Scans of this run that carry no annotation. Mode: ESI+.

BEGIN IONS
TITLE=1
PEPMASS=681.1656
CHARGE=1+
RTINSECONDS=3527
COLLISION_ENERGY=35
258.0962 2
286.0455 9
301.0573 100
463.1909 4
505.1865 3
549.0899 51
595.1387 7
662.1899 4
END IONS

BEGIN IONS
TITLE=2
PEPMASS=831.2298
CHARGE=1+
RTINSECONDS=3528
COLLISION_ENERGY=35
258.0928 2
271.0007 2
286.0638 8
301.0704 100
END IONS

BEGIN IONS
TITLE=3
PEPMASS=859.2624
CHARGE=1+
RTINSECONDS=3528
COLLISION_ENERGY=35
271.0632 67
433.0420 7
519.0359 100
611.3950 7
841.0140 4
END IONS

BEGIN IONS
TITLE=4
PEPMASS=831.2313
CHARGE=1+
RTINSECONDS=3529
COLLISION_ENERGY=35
286.0027 9
301.0759 100
END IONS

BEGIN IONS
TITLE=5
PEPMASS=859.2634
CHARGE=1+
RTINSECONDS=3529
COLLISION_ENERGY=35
271.0556 70
272.0557 2
432.9925 9
519.0623 100
611.2833 6
841.3120 3
END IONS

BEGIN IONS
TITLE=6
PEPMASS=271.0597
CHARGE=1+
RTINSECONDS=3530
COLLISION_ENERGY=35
119.0257 7
121.0615 6
144.8460 12
153.0264 100
153.9710 5
203.1218 15
211.0285 13
213.0915 5
225.0562 18
229.1309 36
241.9284 5
243.2049 14
252.1788 16
253.1460 37
END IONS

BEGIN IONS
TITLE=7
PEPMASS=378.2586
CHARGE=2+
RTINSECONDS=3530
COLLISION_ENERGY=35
147.0355 40
190.8826 8
253.1786 10
292.9644 10
297.0790 8
314.1430 35
337.0032 11
341.1553 8
358.1603 76
360.2441 14
385.1960 11
402.2970 92
446.3477 100
490.3249 19
END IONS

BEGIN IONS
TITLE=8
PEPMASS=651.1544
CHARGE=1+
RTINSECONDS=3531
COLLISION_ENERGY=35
271.0750 100
433.1581 5
475.0769 3
519.1028 58
565.1208 5
END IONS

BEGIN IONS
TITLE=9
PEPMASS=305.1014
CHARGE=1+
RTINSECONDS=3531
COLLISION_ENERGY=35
202.9641 100
END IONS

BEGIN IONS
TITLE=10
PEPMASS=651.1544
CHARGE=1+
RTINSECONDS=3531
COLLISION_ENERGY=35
270.9974 99
272.0656 96
273.1510 66
433.1157 3
435.0236 6
476.3043 3
477.2725 7
502.9318 3
519.1152 18
520.1701 40
521.1102 100
566.3918 3
567.2057 9
635.1873 4
END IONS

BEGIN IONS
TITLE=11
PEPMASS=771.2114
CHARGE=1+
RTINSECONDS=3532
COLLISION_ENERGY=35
228.9936 4
258.0840 4
267.9756 2
271.0250 16
286.1169 7
301.1040 100
END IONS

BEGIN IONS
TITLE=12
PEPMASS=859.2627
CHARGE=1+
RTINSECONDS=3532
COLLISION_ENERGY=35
271.0651 67
272.0886 38
433.1845 9
434.1850 5
476.2900 4
519.0807 57
520.1437 100
562.0837 3
611.1964 4
612.2465 6
774.2911 3
841.5099 2
842.4050 2
END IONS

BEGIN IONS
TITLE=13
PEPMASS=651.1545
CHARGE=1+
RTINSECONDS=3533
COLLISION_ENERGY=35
271.0486 100
403.3131 2
433.0428 5
475.1633 3
519.1113 57
565.2055 5
END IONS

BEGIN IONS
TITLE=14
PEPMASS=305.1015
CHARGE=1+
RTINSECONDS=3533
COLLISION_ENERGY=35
202.9486 100
END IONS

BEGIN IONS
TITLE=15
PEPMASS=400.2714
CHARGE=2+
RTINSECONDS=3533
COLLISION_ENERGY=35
146.9605 43
190.8723 10
234.9212 10
297.0942 13
314.2493 15
337.0399 9
341.2341 31
358.1398 54
381.1347 10
382.3336 10
383.1923 37
385.1963 49
446.2659 100
490.3206 38
END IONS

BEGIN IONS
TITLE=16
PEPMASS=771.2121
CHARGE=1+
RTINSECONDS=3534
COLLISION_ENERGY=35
229.1637 2
258.0404 4
268.0518 3
271.0322 48
286.1554 8
301.0397 100
END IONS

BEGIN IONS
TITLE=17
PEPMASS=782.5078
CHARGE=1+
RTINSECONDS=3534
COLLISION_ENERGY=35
270.8967 69
292.9624 31
322.9319 43
354.3052 33
367.1904 62
381.1159 68
385.3878 29
398.2327 48
424.7573 100
469.0119 70
486.3116 44
513.1876 41
764.2655 45
765.1654 28
END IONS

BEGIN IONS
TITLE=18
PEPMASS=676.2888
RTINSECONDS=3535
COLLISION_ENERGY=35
309.1733 9
313.1185 11
326.1677 10
408.1973 9
429.2470 9
436.2978 11
454.2298 17
511.2038 48
529.1157 100
547.1709 65
583.1702 10
601.2859 44
640.2962 17
658.1513 67
END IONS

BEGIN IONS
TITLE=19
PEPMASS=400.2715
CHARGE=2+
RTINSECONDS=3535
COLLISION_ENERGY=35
130.9561 10
147.0069 46
190.9028 15
253.1847 9
297.2482 13
314.1405 13
341.2213 25
358.1657 62
380.9839 12
382.2409 11
383.2161 36
385.2447 57
446.3299 100
490.2738 45
END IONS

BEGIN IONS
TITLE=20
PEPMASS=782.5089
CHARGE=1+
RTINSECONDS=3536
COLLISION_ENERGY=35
271.1352 100
278.9714 42
322.7728 87
337.1346 55
380.9496 73
385.2910 76
398.0358 62
425.1433 46
442.1144 48
468.9412 84
473.2316 45
486.4211 75
512.9665 67
764.3614 51
END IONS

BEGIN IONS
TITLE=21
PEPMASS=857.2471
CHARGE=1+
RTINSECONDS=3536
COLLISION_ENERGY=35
271.0906 57
313.0789 2
432.9792 7
519.1680 100
591.2049 2
609.2794 3
838.7000 3
839.3167 7
END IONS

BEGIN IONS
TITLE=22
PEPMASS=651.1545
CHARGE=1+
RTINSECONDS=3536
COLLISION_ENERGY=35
271.0766 100
272.0868 74
273.0519 53
405.2989 3
433.0835 3
434.1224 3
435.1200 5
519.0911 18
520.1246 39
521.1343 95
565.9885 3
567.0980 11
609.2531 3
635.2097 4
END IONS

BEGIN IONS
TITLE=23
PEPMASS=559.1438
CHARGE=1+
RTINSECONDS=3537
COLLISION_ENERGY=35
272.9016 11
358.9862 16
376.9233 11
395.1724 100
411.3627 7
441.1331 10
468.3328 8
497.3947 9
513.3710 10
515.2515 7
531.2712 9
540.3704 13
541.1190 40
542.2634 7
END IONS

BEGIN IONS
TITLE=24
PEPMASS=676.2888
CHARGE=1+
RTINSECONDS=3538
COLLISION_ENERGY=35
309.1852 12
313.0948 13
326.1874 7
408.2474 11
436.2050 16
454.1729 20
511.2886 59
528.6857 14
529.2946 100
547.1919 63
601.2672 45
640.2964 16
657.6638 18
658.2855 37
END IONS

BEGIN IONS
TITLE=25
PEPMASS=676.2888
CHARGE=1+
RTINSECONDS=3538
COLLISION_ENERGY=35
429.2052 12
454.1561 15
455.1818 15
511.1983 48
512.2963 59
529.1318 100
530.1848 96
547.0746 59
548.2397 42
601.3445 32
602.3140 36
641.2481 14
658.2404 27
659.2706 68
END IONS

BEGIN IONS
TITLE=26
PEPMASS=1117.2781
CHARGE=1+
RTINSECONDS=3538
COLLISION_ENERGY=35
432.3000 4
555.5466 5
587.3513 21
598.8698 36
599.5033 27
617.2225 100
792.2701 5
892.0077 6
940.5564 5
955.0970 9
1053.1774 7
1055.3962 8
1086.0916 16
1098.4395 22
END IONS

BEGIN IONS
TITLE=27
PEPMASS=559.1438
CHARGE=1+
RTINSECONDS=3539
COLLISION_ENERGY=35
231.0115 15
273.1983 9
293.0059 4
296.9662 6
311.0235 8
327.1789 4
358.9987 5
376.7505 10
394.9247 100
397.0011 9
427.4570 5
531.5497 6
540.1743 7
541.3117 19
END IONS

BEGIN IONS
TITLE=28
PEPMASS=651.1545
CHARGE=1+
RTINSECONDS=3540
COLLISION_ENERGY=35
271.1006 100
272.1194 94
403.0494 3
404.1027 2
433.2566 4
434.0861 5
476.0629 5
519.0917 28
520.1191 93
566.1596 8
END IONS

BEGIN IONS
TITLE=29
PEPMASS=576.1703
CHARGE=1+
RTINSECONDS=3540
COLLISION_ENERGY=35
165.0039 4
257.1507 2
359.0653 3
373.3412 3
376.9639 3
395.0156 100
411.3430 3
522.1371 6
540.3071 4
541.2156 3
557.6870 7
558.5106 18
559.5632 2
566.6540 3
END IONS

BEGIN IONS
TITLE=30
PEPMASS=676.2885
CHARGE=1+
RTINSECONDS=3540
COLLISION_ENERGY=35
313.0948 12
436.1910 12
455.1633 13
511.1969 49
512.3004 29
529.1781 100
530.1958 52
547.0865 65
548.1352 33
601.2466 33
602.3746 22
641.1938 12
658.1702 29
659.2894 42
END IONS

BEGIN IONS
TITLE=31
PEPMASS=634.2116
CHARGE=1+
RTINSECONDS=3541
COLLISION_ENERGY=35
260.0689 11
270.9512 18
308.0697 20
327.1998 13
372.2708 11
452.7391 38
505.2834 14
509.4305 20
565.4662 11
588.3405 15
598.3681 15
615.2098 50
616.3007 100
617.5513 12
END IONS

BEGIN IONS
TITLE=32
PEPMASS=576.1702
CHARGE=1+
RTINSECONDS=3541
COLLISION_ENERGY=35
255.1511 2
358.8469 4
395.2638 100
414.1866 3
441.4949 3
443.1911 4
468.5145 3
494.7783 3
530.5428 3
540.3817 3
544.0833 3
549.2244 4
557.4215 16
558.4411 16
END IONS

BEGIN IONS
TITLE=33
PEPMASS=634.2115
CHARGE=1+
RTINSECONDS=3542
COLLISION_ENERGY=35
271.0598 21
308.1961 29
329.1145 14
434.7852 17
453.0179 20
500.1169 16
509.2313 12
533.5527 21
544.4634 13
572.4343 16
598.1808 30
599.4727 15
615.2298 45
616.4721 100
END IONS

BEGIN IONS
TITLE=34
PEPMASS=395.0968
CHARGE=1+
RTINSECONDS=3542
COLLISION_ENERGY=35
119.0349 4
126.8693 2
146.9859 100
164.9937 3
213.0101 2
231.1419 6
273.1407 2
291.1086 12
376.4030 3
377.2357 16
END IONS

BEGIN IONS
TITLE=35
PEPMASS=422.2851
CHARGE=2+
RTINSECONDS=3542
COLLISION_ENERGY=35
146.9566 29
191.0205 7
297.1061 9
314.1688 9
341.1771 15
358.1960 34
385.2670 10
402.3041 96
404.2587 7
429.1172 12
446.3014 100
486.3851 6
490.2948 74
534.3106 27
END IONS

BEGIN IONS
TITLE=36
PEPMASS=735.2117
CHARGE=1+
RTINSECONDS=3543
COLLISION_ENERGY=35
271.0357 100
433.1436 4
475.0993 3
487.2172 4
519.1802 51
649.1329 7
717.0922 2
END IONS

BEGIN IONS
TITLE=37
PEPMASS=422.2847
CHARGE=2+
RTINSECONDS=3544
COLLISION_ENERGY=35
146.9348 31
314.2592 8
336.8491 7
341.1605 16
358.2060 29
380.8650 10
385.3222 13
402.2878 74
429.1221 11
446.2682 100
473.2298 10
486.3495 8
490.2728 73
534.2508 32
END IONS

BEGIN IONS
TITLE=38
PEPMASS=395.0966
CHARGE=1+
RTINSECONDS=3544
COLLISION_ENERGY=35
118.9688 4
126.9819 4
146.9460 100
165.0473 4
212.9184 3
230.9810 10
273.0641 2
291.0392 15
377.1624 14
END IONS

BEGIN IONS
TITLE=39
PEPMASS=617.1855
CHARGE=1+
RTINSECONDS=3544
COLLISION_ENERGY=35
315.2808 3
405.0851 10
449.2872 4
451.9728 3
455.0477 9
525.4429 3
545.4190 4
572.3985 4
573.3403 14
581.5533 4
582.1722 3
585.3398 20
599.1873 100
600.3104 8
END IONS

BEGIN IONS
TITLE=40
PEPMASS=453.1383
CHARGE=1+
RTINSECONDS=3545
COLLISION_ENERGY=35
147.0187 100
165.0311 9
255.0330 8
271.0951 10
291.1638 16
309.2829 16
311.0884 6
351.0747 24
365.3961 6
393.2982 5
410.2219 5
434.5151 23
435.3473 25
440.9923 5
END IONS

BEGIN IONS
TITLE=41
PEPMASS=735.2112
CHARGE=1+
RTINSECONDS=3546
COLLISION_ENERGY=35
271.0303 100
432.9824 3
475.1423 4
487.2068 4
519.1741 51
649.0551 8
END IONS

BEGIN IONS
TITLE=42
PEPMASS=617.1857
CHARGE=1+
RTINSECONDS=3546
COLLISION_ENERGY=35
315.3121 5
441.2491 5
454.9354 10
462.1971 5
487.2775 5
542.1870 4
557.0404 10
573.2431 26
581.3374 14
582.1234 12
584.2267 9
585.2504 13
586.2976 5
599.2697 100
END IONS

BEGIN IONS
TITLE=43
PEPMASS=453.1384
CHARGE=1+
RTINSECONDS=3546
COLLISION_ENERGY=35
147.0382 100
187.0515 7
231.1250 11
252.8449 5
255.0915 11
270.8559 12
289.3228 7
291.0085 19
309.1314 16
351.0131 38
391.3259 6
417.2183 5
434.4972 5
435.2131 36
END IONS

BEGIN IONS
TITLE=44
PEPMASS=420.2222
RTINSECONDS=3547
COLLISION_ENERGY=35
126.9397 8
137.0463 43
154.0966 12
230.8577 10
248.8461 54
272.9345 6
284.0815 100
288.0974 7
349.0709 6
374.1567 7
384.3388 6
385.2003 6
402.2591 37
403.2965 9
END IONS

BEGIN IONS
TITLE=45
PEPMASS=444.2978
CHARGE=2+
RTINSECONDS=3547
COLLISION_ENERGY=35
147.0327 42
322.8513 13
341.1842 12
358.2163 24
384.2594 13
385.3142 18
402.1803 71
426.3193 23
427.1922 36
429.2038 68
473.1737 12
490.2020 100
530.4578 14
534.3369 47
END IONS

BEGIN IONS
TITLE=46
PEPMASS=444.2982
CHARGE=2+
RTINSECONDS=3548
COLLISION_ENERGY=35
147.0578 34
297.2162 9
323.0682 8
341.2726 11
358.2341 24
384.5157 8
385.2909 27
402.3364 66
426.1961 9
427.1825 16
429.3048 58
473.1032 10
490.3239 100
534.2815 39
END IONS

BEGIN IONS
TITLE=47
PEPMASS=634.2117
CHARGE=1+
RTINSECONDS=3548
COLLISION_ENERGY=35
255.0321 54
271.2098 43
308.2844 14
315.1459 15
355.2114 16
399.9147 15
467.4325 14
503.0013 46
533.3626 14
554.1019 38
591.2018 54
599.3084 32
617.1436 100
618.7911 14
END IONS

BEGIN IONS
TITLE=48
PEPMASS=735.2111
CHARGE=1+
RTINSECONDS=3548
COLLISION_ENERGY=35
271.0085 100
272.0956 55
432.9621 5
434.1740 4
475.1722 4
476.1973 2
487.2158 5
502.2242 3
519.1298 42
520.1886 46
649.6906 7
650.3988 5
699.6765 2
717.8298 3
END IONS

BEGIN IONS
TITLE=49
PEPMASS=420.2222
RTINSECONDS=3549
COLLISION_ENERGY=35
137.0319 85
153.8730 11
230.8494 16
249.2103 32
284.1285 100
304.2822 10
323.0945 11
337.6998 14
357.3856 10
384.7715 26
397.8354 15
402.0671 86
403.0332 18
411.3340 11
END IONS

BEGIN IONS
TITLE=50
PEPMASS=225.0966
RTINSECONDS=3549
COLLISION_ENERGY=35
104.9019 7
125.9585 20
127.0459 14
147.0149 7
165.0301 12
166.1362 5
179.0556 19
182.9314 20
184.0044 42
189.1384 10
197.1274 10
206.9649 100
209.0719 37
211.0966 5
END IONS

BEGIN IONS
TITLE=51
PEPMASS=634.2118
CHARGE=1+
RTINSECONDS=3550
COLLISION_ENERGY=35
255.0786 39
271.1401 43
307.7905 24
387.3457 23
453.6692 26
467.9705 25
490.9764 22
503.0986 67
554.0750 39
591.0665 58
599.3627 38
609.7221 21
616.8598 100
617.5031 57
END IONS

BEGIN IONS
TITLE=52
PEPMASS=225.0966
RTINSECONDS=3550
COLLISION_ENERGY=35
105.0554 8
126.0858 25
127.0926 24
147.0992 12
149.1611 6
165.0036 19
167.0426 6
179.0997 17
183.1178 25
184.0440 46
189.0897 21
197.0318 18
207.1082 100
209.0011 66
END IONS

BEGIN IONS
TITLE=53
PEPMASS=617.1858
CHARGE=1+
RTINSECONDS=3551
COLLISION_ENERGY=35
412.1423 14
504.9297 28
518.9969 17
538.1622 14
542.9337 17
551.2979 20
555.3047 21
556.1803 15
572.1481 15
574.2480 48
582.2524 40
585.3867 33
586.3278 38
600.3088 100
END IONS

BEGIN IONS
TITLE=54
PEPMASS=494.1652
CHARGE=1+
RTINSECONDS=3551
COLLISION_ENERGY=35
147.1742 5
168.0544 16
185.9925 23
204.9606 5
268.0291 26
294.1204 7
312.2240 24
330.1871 100
348.1229 38
350.1629 7
374.1635 5
432.2059 6
475.5769 6
476.4187 6
END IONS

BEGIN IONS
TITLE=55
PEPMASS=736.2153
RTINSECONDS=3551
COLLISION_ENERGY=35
271.0547 100
272.1426 63
314.0913 2
432.9897 4
434.0427 3
487.1317 3
488.1566 6
519.1558 37
520.0812 52
649.9982 15
717.4466 3
718.3737 6
END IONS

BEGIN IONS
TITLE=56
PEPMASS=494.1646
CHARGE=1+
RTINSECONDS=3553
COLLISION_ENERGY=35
150.0374 4
155.9824 5
168.0486 15
186.0409 23
204.9955 5
250.1100 4
268.1450 23
286.1254 4
312.1590 19
330.0715 100
348.1259 38
350.1600 5
432.2087 7
476.1505 6
END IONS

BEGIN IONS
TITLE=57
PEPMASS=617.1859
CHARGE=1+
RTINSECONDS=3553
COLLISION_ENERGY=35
346.2462 12
462.9713 11
469.1837 11
492.2557 27
550.7979 14
551.7090 26
556.3965 14
576.6201 15
581.0402 22
581.9605 24
584.4525 18
586.3133 59
599.7151 45
600.4030 100
END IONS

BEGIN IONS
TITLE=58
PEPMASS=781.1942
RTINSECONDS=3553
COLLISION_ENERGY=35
245.1890 2
271.0284 71
433.1155 6
475.1133 4
501.1917 2
519.1561 100
533.1567 7
694.9872 5
END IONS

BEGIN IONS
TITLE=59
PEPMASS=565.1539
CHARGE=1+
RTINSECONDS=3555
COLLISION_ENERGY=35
271.0521 100
403.2004 3
433.0592 46
END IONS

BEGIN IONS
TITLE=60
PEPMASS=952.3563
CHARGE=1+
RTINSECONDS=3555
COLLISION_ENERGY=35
335.2943 28
354.3329 15
388.2301 13
519.3236 15
614.0065 51
615.7756 17
669.4553 19
745.5192 22
788.7442 13
790.2736 32
801.3622 100
892.5323 34
933.9797 33
934.6511 41
END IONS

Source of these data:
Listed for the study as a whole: Petroselinum crispum, blank sample
Acquired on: LTQ-FT (Thermo Fisher Scientific)
Sample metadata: organism: Petroselinum crispum; treatment: greenhouse grown; tissue: shoot
Dataset: LC-MS analysis of parsley
Repository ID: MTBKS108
